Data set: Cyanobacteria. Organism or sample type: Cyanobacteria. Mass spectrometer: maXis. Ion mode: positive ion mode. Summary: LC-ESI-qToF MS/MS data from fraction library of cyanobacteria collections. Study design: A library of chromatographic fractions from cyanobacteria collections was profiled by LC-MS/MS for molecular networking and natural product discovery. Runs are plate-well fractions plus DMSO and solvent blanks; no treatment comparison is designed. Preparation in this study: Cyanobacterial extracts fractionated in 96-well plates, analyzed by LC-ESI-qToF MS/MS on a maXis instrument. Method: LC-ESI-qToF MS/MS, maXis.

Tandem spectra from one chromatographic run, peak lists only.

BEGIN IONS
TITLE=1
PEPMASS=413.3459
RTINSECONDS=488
345.2388 100
346.2423 34
327.1965 13
349.2643 9
286.1970 9
411.3164 8
369.1860 8
397.0359 7
293.1909 7
370.1936 7
80.0795 7
197.1300 7
233.1576 7
162.0096 6
137.0943 6
369.1277 6
291.1304 6
180.0730 6
334.8718 6
97.0898 6
167.0644 6
237.2109 6
END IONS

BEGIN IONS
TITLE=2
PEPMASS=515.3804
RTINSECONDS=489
307.2245 100
436.2736 95
189.1259 93
187.0786 87
123.0408 83
297.1310 83
260.1704 78
415.2736 78
325.2538 73
339.1466 70
374.1634 68
255.1356 67
279.0999 67
387.2499 67
470.3154 67
185.8909 65
358.0218 65
232.1254 63
512.3669 63
513.2909 63
227.1011 62
335.1340 62
END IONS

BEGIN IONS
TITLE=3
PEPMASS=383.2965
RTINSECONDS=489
307.2218 100
341.2003 14
314.0807 13
267.2094 11
179.0689 9
345.2386 9
308.2271 9
365.1747 8
323.1037 8
163.9407 7
352.2309 7
155.1006 7
317.8555 7
129.0897 7
330.3455 7
381.1835 7
342.2140 7
133.1003 7
144.1040 6
205.1945 6
295.1582 6
321.2496 6
END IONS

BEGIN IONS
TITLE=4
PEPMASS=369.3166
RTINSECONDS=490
338.3031 100
367.2647 63
352.3183 46
106.0850 28
339.3080 12
293.2094 10
263.1341 10
303.2638 9
327.2237 8
263.2340 8
75.9018 8
307.2262 8
353.3214 7
367.3377 7
196.0918 7
155.0906 7
326.9645 7
183.9530 6
141.0880 6
178.1286 6
243.8067 6
277.2224 6
END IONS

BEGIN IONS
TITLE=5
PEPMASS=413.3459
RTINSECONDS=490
338.2297 100
327.1893 87
149.1358 82
371.1826 76
356.2126 68
206.1216 66
246.1649 66
259.1600 66
339.1612 66
372.1602 64
145.0924 62
191.0191 62
279.1828 62
367.2580 59
395.2596 59
409.2114 59
253.1493 58
287.1951 58
325.2107 58
171.1120 55
235.1368 55
345.2378 55
END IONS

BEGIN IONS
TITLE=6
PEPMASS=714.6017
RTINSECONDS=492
345.2389 100
346.2422 24
392.3114 12
347.2447 3
END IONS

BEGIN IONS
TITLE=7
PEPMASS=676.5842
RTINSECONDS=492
307.2232 100
392.3119 99
308.2260 23
393.3143 22
394.3148 8
345.2378 6
306.1704 5
309.2275 4
674.4452 4
END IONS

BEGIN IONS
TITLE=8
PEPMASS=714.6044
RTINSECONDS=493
345.2391 100
346.2411 22
392.3128 10
347.2437 5
END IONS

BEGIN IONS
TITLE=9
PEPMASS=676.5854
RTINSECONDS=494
307.2213 100
392.3112 85
393.3134 24
308.2262 22
394.3195 4
311.2476 4
309.2254 4
END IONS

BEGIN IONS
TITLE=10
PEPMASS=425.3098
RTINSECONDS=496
349.2665 100
423.2742 48
350.2758 38
358.7751 33
301.1390 33
423.3034 28
423.2240 27
379.7585 24
356.2312 22
251.1739 21
388.2608 21
340.1881 20
198.0759 19
265.7828 19
364.3534 19
372.7285 19
381.2610 19
417.7342 19
134.9874 19
178.1232 19
215.1657 18
288.9250 18
END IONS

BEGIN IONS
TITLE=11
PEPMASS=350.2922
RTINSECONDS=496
289.2456 100
303.2290 54
184.1581 40
311.2088 40
346.7574 40
306.2117 39
283.1877 37
153.1238 37
119.0816 36
122.1047 35
177.1259 34
228.9763 34
311.2404 34
348.7468 34
175.1422 34
227.1705 34
296.9559 33
307.1807 33
136.0788 32
305.2511 32
120.0893 31
251.1581 31
END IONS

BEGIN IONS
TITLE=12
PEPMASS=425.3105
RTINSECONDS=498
349.2668 100
253.1360 32
211.0541 29
251.1639 27
343.2226 27
131.0847 26
417.6561 26
162.8056 25
270.1545 25
367.2495 25
179.0777 25
288.9159 25
344.2300 25
259.1658 23
314.0692 23
384.2350 23
405.3440 23
423.3074 23
350.2705 22
381.2757 22
209.1472 21
361.1912 21
END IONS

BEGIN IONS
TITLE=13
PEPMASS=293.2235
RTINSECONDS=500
291.1906 100
291.1548 48
291.2296 42
227.0828 37
158.9614 37
269.2006 33
249.2188 30
163.1122 29
161.1384 29
233.1877 28
213.8858 27
142.1276 26
259.1534 25
133.0657 25
168.9241 25
273.2552 24
273.2155 24
107.0831 23
245.1602 23
90.0389 22
127.1025 22
140.1085 22
END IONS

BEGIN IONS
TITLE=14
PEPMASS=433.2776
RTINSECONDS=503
365.2639 100
263.1616 30
387.2495 27
366.2649 15
222.1560 13
388.2515 12
264.1617 10
433.2733 10
347.2575 9
226.9553 8
215.1100 8
187.0293 7
389.7206 7
251.1597 7
350.2905 7
242.1249 7
249.1181 7
180.1075 7
119.0793 7
203.0217 7
320.2617 7
195.0950 6
END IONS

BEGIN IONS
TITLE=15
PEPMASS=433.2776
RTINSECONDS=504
365.2645 100
263.1631 49
387.2455 41
366.2691 29
431.2699 18
347.2551 17
155.0458 14
262.9510 14
362.2665 13
388.2559 12
95.0491 11
279.1559 11
207.1728 10
403.2978 10
179.1072 10
236.1694 10
264.1594 10
163.1081 10
205.0402 10
268.1336 9
291.1948 9
368.8306 9
END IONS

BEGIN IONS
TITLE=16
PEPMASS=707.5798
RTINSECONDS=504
365.2647 100
263.1606 35
366.2665 21
264.1634 9
367.2706 5
235.1268 4
347.2544 3
END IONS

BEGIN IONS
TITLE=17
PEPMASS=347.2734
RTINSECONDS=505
345.2387 100
189.1284 9
163.1438 8
274.2002 8
309.2700 8
315.6695 8
157.1150 7
280.2332 7
105.0671 7
331.2645 7
193.1623 7
195.0006 7
167.1356 6
193.0986 6
263.1286 6
277.2207 6
156.1098 6
284.0691 6
202.1521 6
249.2250 6
345.1025 6
172.1182 6
END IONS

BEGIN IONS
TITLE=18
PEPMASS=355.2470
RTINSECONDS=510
282.1823 100
335.2906 51
261.1921 49
344.7590 48
197.0488 47
283.1844 46
185.1913 45
268.1763 45
353.2603 43
149.0313 39
317.2843 38
245.2321 38
195.1147 37
275.1735 37
217.1145 36
167.1055 35
173.1308 35
64.9561 35
257.1053 34
319.1838 34
107.0821 33
219.0838 32
END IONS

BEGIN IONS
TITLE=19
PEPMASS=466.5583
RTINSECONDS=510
285.1043 100
235.1302 87
365.2634 80
193.0513 63
211.0612 60
409.2344 58
265.1181 48
250.1561 44
371.2238 44
281.2318 42
286.1057 42
432.3164 42
239.1089 41
291.2015 41
389.2811 41
229.1240 40
251.1200 40
280.2280 40
95.0880 39
149.1333 39
275.1173 39
123.0827 38
END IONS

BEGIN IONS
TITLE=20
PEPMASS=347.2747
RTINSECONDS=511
345.2388 100
345.1509 6
257.2248 6
END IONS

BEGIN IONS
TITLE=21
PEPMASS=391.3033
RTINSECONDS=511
389.2570 100
358.2509 72
324.2239 69
149.0189 68
224.1708 68
259.1308 61
282.1783 61
193.0875 60
309.2034 60
370.2002 56
176.8794 55
273.1892 55
332.7512 55
389.1825 55
190.1643 53
307.2641 49
318.2028 49
313.9073 47
316.1009 47
316.1575 47
END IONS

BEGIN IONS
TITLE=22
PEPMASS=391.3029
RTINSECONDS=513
389.2680 100
293.1746 76
335.2248 74
363.2183 72
307.0864 69
257.0527 66
195.0924 64
343.2085 62
161.1342 61
268.1795 61
289.0521 59
321.2386 58
359.3257 58
350.2312 57
362.0661 57
349.7174 55
149.0186 54
223.0579 54
311.1877 54
345.1581 53
332.3014 51
151.1428 49
END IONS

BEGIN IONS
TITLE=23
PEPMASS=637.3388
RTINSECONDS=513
307.2220 100
337.0189 35
581.2457 30
393.0841 20
526.1814 16
321.2462 15
354.2747 13
239.0473 12
308.2296 11
347.2501 11
387.2534 10
295.1125 10
525.1819 9
582.2496 9
293.2063 9
348.2488 8
634.4225 8
217.1320 8
260.9930 8
391.2154 8
184.8853 7
273.1467 7
END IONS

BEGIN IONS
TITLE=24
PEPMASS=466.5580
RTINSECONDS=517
463.3016 100
409.2192 79
214.2528 68
321.3136 68
448.7747 68
283.8914 67
436.3314 67
335.0390 61
437.3589 60
374.2247 59
204.9321 57
243.9309 57
285.0999 57
378.1840 57
141.0879 56
335.1775 56
197.1326 55
380.7792 55
349.2523 52
424.3131 52
427.1955 52
257.0751 49
END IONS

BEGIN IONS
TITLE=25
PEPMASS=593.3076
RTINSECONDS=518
307.2230 100
533.2537 87
534.2536 50
505.2211 45
461.2355 40
353.0565 26
506.2444 25
489.2650 23
149.1333 23
447.2104 23
340.6948 22
590.4521 21
181.1024 21
295.1613 21
249.1469 20
196.1391 20
388.9591 20
546.3302 20
251.1675 19
308.2272 19
520.2490 19
152.1158 19
END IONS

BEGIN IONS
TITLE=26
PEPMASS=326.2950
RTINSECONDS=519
279.2303 100
153.1263 39
261.2220 31
280.2353 28
233.2207 26
195.1357 19
243.2036 16
219.2106 13
281.2383 13
167.1113 11
129.0692 11
165.1609 10
215.1802 10
324.2132 10
119.0859 10
136.1229 10
229.0004 10
145.0962 10
154.1309 10
207.1691 10
199.1362 9
270.2237 9
END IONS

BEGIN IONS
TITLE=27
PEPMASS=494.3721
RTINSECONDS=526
166.0847 100
266.1008 52
477.3412 39
492.3315 30
453.7940 29
365.1711 28
111.1162 27
476.3331 27
314.2255 25
337.2033 25
123.1138 24
431.2417 24
190.1016 24
409.9287 24
150.0537 23
428.0197 23
206.0679 23
136.0674 22
113.0569 22
194.0870 22
490.6534 22
195.0871 21
END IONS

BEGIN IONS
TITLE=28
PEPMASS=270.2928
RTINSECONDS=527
161.1293 100
207.1745 74
135.1218 70
187.1468 68
119.0861 67
133.0953 65
95.0900 64
105.0744 64
109.1175 64
145.0963 64
158.1044 63
215.1727 63
229.2162 62
199.0770 59
201.1803 59
268.1832 59
163.1517 58
229.1927 58
165.1177 56
230.1467 56
147.0433 55
151.1136 54
END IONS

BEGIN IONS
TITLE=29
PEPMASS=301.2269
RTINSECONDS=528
258.2491 100
257.2478 37
240.2386 29
254.2223 15
179.1422 12
189.1623 11
253.2473 11
276.2622 11
253.2146 10
299.2344 9
259.2547 9
239.2343 9
223.2396 8
224.2160 8
156.1484 8
164.1523 7
118.0739 7
135.1726 7
185.0994 7
208.1726 7
299.1673 7
97.0996 7
END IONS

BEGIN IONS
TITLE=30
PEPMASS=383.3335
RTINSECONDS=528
307.2224 100
295.1920 90
313.2059 39
296.1957 25
380.2890 25
308.2247 22
360.2534 21
338.3884 19
161.1344 18
381.1901 18
332.2184 17
151.1063 16
315.2090 16
153.0969 15
306.2782 15
269.2336 14
189.1560 14
342.2352 14
159.0342 14
187.0678 14
381.0904 14
335.2544 13
END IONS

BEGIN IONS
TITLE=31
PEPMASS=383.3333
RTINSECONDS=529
295.1914 100
307.2234 67
381.2914 41
313.2040 36
331.2075 31
314.2071 21
296.1956 19
352.3194 18
308.2299 17
302.2136 16
381.2623 16
297.2017 15
361.2625 15
342.2353 13
351.1597 12
102.0022 11
315.2050 11
225.0979 11
253.1842 11
307.2683 11
107.0483 10
341.1178 10
END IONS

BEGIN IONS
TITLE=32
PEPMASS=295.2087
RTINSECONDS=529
257.2475 100
239.2373 39
160.1346 21
293.2083 19
275.2538 11
139.1139 10
276.2379 9
167.1468 9
165.1611 8
195.2150 8
211.9201 8
253.1557 7
236.8433 7
103.0724 7
109.0987 7
131.1079 7
158.9604 7
195.1760 6
209.0730 6
117.0919 6
142.1209 6
253.2888 6
END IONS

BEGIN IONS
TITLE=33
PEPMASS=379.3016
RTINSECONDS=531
295.1942 100
301.2102 90
313.2050 51
222.1571 29
377.2254 26
263.1608 21
377.3000 21
331.2143 20
361.2702 18
291.1913 17
163.1107 15
293.2530 12
296.1946 11
356.7873 11
313.7101 11
314.2053 11
341.1990 11
360.7229 11
205.0575 10
210.1174 10
295.2283 10
252.1589 10
END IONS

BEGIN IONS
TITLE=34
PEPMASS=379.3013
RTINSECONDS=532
263.1594 100
295.1890 24
222.1560 21
313.2043 19
175.1445 12
251.1577 10
362.2700 10
301.2089 9
195.1182 9
264.1676 9
331.2139 9
206.1101 8
295.1608 8
306.2529 8
193.1095 8
224.1528 8
298.0023 8
145.1016 8
167.1206 7
177.1387 7
185.1260 7
361.3097 7
END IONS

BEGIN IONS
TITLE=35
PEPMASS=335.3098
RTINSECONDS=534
333.1612 100
333.1037 73
317.2381 71
161.9588 70
272.2067 68
318.2406 64
165.1665 62
207.0889 60
142.1205 58
178.1072 58
113.0588 56
292.0545 56
333.2262 56
110.0653 55
151.0914 55
307.1946 55
253.1618 54
276.2077 54
313.1664 54
179.1846 52
293.1440 52
295.1837 50
END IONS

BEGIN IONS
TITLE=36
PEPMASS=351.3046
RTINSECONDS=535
349.1819 100
303.2659 88
305.2424 31
231.1757 30
349.2691 25
161.0945 21
163.1516 20
310.7070 20
205.1573 19
100.0752 18
254.1319 18
306.3197 18
280.8877 18
107.0853 18
306.2431 17
217.1291 17
275.2131 17
348.9810 17
218.1774 16
300.9132 16
335.2213 16
125.1359 15
END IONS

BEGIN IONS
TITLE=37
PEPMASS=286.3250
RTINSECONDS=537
284.2929 100
207.1735 70
189.1632 68
123.1156 31
109.0988 28
253.2138 23
190.1664 20
208.1770 15
133.0994 13
119.0832 12
254.2166 9
284.3286 8
165.1616 7
107.0835 7
169.1253 7
125.0979 7
163.1449 7
220.9323 7
121.0982 7
137.0967 7
151.1112 6
95.0819 5
END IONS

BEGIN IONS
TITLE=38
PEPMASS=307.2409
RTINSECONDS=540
305.1571 100
109.0995 9
305.2466 8
305.2018 8
263.2350 6
220.1363 6
255.1286 6
256.1628 6
262.9314 6
245.2234 5
289.3123 5
262.9863 5
232.0915 5
273.1726 5
191.1480 5
208.1742 5
291.1738 5
304.3021 5
121.1032 5
135.1167 5
221.2225 5
270.1415 5
END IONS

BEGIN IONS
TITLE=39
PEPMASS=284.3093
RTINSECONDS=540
189.1627 100
165.1625 83
208.1741 45
123.1166 39
207.1742 37
163.1447 33
123.0781 26
105.0700 24
151.1091 24
184.8715 20
140.1106 19
169.1206 19
99.0784 19
191.1783 18
149.1355 18
254.2237 18
137.0941 17
241.2553 17
97.1013 17
161.1288 17
232.8684 17
95.0820 17
END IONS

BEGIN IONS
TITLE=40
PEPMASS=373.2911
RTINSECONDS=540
371.1663 100
307.2200 86
109.1005 79
141.0664 76
326.2588 76
166.0468 74
224.8625 74
371.2456 74
203.1748 73
277.2469 71
327.2230 71
307.2743 68
315.1531 68
354.7408 68
305.1498 66
299.0167 65
371.2806 60
END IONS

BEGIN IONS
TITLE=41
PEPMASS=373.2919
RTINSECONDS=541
371.1614 100
307.2243 84
293.2070 42
371.2426 31
203.1351 30
267.1340 30
283.2912 30
304.8824 28
371.2164 28
214.1011 28
133.1024 27
331.6955 27
232.1705 26
259.1532 26
296.2939 26
173.0516 25
260.8927 25
301.2236 25
329.1991 24
168.0147 24
371.0009 24
141.0027 23
END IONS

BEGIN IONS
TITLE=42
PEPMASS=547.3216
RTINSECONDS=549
376.2791 100
166.0835 67
248.0894 58
398.2623 53
221.0977 38
212.1201 37
135.0429 33
473.1859 30
317.1995 30
293.2125 29
377.2806 29
105.0805 29
117.0704 28
205.0836 28
436.2238 28
216.0631 28
153.0510 27
477.7645 27
137.0838 26
165.9652 26
177.0942 26
109.0613 26
END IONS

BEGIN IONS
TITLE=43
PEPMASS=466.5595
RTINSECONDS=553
464.3085 100
242.2847 80
219.1399 69
179.0703 66
464.3664 66
278.0237 63
464.7898 59
300.1682 58
439.5098 57
440.7917 57
127.1142 54
204.1439 53
263.1743 52
211.1039 51
431.2498 51
161.1293 48
177.0918 48
178.0968 48
348.0450 48
202.1015 47
259.9362 46
333.0823 46
END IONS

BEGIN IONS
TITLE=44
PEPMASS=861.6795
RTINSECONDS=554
450.2938 100
434.3211 32
451.3027 22
452.3005 20
859.5369 15
435.3220 10
455.2773 9
226.9499 9
354.1535 8
319.0063 8
392.2992 8
550.8339 8
428.8312 8
611.2726 7
489.4417 7
369.0034 7
385.1809 7
444.9886 7
520.3176 7
106.0949 6
260.9383 6
269.1454 6
END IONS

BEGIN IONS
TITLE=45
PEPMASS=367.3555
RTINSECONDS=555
365.2660 100
161.1324 55
119.0838 49
305.2444 46
365.1451 44
348.0150 42
159.1161 42
173.1289 42
256.2587 42
365.3253 37
226.9451 34
179.0835 32
309.2773 32
337.1920 32
207.1692 31
125.1312 30
137.1349 30
189.1688 30
232.9114 30
132.0873 30
149.1312 30
157.1048 30
END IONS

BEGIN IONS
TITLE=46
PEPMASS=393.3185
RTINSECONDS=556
291.1892 100
375.2838 30
250.1877 25
292.1948 21
221.1507 19
290.1833 18
362.2080 18
376.2939 14
313.1816 14
391.2916 13
142.0233 13
329.1308 13
139.1560 12
326.7809 12
170.0565 11
109.1007 11
237.1440 11
256.9124 11
123.0463 11
263.1901 11
274.2300 10
109.0633 10
END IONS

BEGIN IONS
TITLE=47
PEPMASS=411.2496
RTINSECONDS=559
301.1915 100
352.3240 85
331.2601 81
409.3197 67
329.1801 64
327.1851 64
285.0797 53
365.1400 47
142.1062 46
248.0607 45
220.9287 43
409.1939 43
367.2157 42
408.3137 42
139.0738 41
303.1855 41
302.2045 40
325.1662 40
328.1746 40
377.2105 40
162.9684 40
409.1305 40
END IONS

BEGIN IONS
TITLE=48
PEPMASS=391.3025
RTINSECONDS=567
389.2335 100
149.0231 96
331.2636 92
389.2634 90
389.1728 76
119.0861 75
291.1510 75
263.2035 70
375.2232 67
199.1276 66
215.1865 65
338.1946 65
307.2579 63
169.1212 61
373.2980 61
316.2929 59
381.7981 58
246.0372 57
354.4123 57
359.2848 57
91.0523 56
173.0992 54
END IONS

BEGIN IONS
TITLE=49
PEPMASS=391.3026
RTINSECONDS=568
331.2629 100
332.2700 66
235.1298 47
194.1901 45
220.9349 42
165.0306 35
109.0758 34
149.0222 34
330.3238 33
341.6877 33
349.2527 33
237.0546 32
373.3054 32
174.9816 32
204.9921 32
304.8378 32
305.1541 32
349.6694 32
331.1309 31
169.0874 30
293.2158 30
335.3017 29
END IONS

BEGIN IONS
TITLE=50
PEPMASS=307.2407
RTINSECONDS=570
305.1571 100
240.0153 22
305.2027 16
239.1454 11
267.1475 11
263.0351 10
240.9139 10
285.1667 10
295.2669 9
135.9532 9
235.1152 9
175.1366 9
219.1334 9
272.8766 9
242.2239 9
123.1134 8
159.1241 8
210.0754 8
151.1474 8
236.2335 8
247.1271 8
155.1448 8
END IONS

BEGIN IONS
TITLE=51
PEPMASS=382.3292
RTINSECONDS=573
307.2213 100
379.3479 83
213.1591 70
333.9401 68
201.8696 61
380.1429 58
147.9618 57
223.0612 57
85.0414 56
343.1684 56
241.1880 55
362.3506 55
257.0754 53
343.6737 53
111.1183 52
133.1027 51
226.9542 51
322.9786 51
272.2038 49
143.9488 48
205.1974 47
307.2542 47
END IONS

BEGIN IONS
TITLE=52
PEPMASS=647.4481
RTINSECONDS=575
645.3978 100
305.2105 88
306.1770 83
264.8687 72
442.8635 67
610.3671 63
408.0125 61
171.0625 60
644.5190 60
305.1727 59
400.2505 59
578.8770 59
307.1897 58
292.1806 55
389.2459 55
226.9528 54
303.1477 54
419.2856 54
459.2794 54
249.1388 53
447.2962 53
511.9073 53
END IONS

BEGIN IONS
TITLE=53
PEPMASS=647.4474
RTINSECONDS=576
645.4177 100
360.2582 78
232.9174 50
590.0492 49
305.1727 48
231.9100 46
645.4843 46
362.9150 44
174.9394 43
379.2389 42
226.9449 41
265.1731 41
317.2062 41
321.1959 40
417.2202 40
632.4891 40
268.8873 39
440.8873 39
557.3924 39
373.1974 38
416.2832 38
308.2245 37
END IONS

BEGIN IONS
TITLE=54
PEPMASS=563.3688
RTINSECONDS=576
226.9508 100
158.9639 92
362.9288 88
151.1159 69
448.2478 68
168.0897 67
237.1065 61
561.2050 61
138.0851 57
466.5374 57
302.8739 55
485.3022 55
521.2800 54
560.1635 52
413.3403 51
205.1003 50
495.8376 50
226.8760 49
318.2031 49
430.8966 49
278.0665 48
293.0622 48
END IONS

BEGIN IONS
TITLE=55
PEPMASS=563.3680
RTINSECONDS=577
561.3044 100
561.3987 60
362.9164 55
294.9378 47
430.9059 46
318.2209 36
275.1603 27
277.1779 27
560.3831 26
135.1124 25
142.9379 25
411.2753 25
433.3475 25
518.3895 25
248.0954 24
189.1230 24
176.8346 23
353.0080 23
496.3121 23
253.1429 23
438.2585 23
184.8854 22
END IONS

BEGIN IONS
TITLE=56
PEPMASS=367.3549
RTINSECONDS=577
145.1006 100
159.1176 86
133.1002 77
105.0682 62
162.1337 48
174.1296 46
147.1120 39
250.1498 39
121.9482 36
151.1159 36
131.0848 33
157.0998 31
188.1499 31
229.0908 30
199.1435 29
137.1256 28
145.1211 28
216.1946 28
273.2619 27
107.0858 27
117.0660 27
229.1933 27
END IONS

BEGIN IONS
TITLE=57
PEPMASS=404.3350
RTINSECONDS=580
401.3443 100
402.3445 58
402.2603 46
383.3300 39
384.3295 32
365.3193 30
358.3149 21
357.3151 20
386.3497 19
106.0744 18
366.3284 16
177.1247 16
219.2138 15
176.1130 15
290.2516 15
157.0999 13
385.3329 11
339.0954 11
175.1111 11
237.1619 11
302.2567 11
273.2643 10
END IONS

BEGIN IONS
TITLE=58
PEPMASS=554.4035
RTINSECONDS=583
551.3461 100
155.0955 88
552.6051 75
211.0284 74
243.0831 69
552.3709 67
135.0475 64
239.1612 64
195.0785 62
485.2363 62
347.8627 60
281.2885 59
311.0999 59
117.0930 58
416.8661 58
544.3803 58
543.8719 56
289.2891 55
198.1371 53
436.8429 53
373.2935 52
226.9449 51
END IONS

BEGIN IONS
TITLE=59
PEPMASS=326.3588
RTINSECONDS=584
256.2607 100
257.2729 52
158.1467 33
226.2229 30
295.2776 28
221.8053 26
286.1831 26
225.0450 24
212.7929 23
130.1251 22
286.3170 21
END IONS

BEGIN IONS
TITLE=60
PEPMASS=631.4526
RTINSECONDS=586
430.9175 100
226.9500 82
307.2243 76
362.9253 60
280.1953 51
629.4111 42
331.2235 32
355.2184 32
346.2394 27
249.1432 26
345.2123 26
158.9627 25
598.9042 23
628.3856 23
373.2328 23
288.9140 23
279.1957 22
473.3183 21
526.2888 20
482.2520 20
263.1713 19
446.1191 19
END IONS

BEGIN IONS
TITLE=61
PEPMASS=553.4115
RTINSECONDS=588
551.3558 100
550.6258 53
551.8899 34
543.8757 32
551.4434 27
546.7126 25
284.1938 23
496.5345 23
551.6194 22
272.2006 22
455.2664 22
298.3504 21
297.2410 21
443.1852 21
139.0764 20
244.1676 20
275.1573 20
336.2720 19
484.2993 19
489.4507 19
492.3037 19
139.1140 19
END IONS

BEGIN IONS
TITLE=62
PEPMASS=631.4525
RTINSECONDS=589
629.4075 100
226.9487 96
279.1869 82
430.9138 81
249.1459 68
331.2188 62
362.9253 61
629.4377 59
595.8658 58
505.1799 57
547.3603 56
289.1736 56
566.8826 55
345.1991 54
424.9125 49
307.2185 48
498.8996 44
488.3528 42
289.7907 41
223.0642 40
518.3494 37
294.1915 37
END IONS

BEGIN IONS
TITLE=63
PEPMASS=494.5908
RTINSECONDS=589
492.5533 100
455.3634 74
492.3034 59
226.9471 55
491.3238 55
167.1237 52
153.1659 51
201.8612 50
243.2852 47
288.9256 47
456.3584 46
359.1414 45
425.1341 45
297.2375 43
215.0262 42
475.3272 42
312.2036 41
270.2798 39
316.1371 39
416.3168 38
492.2065 38
430.3452 37
END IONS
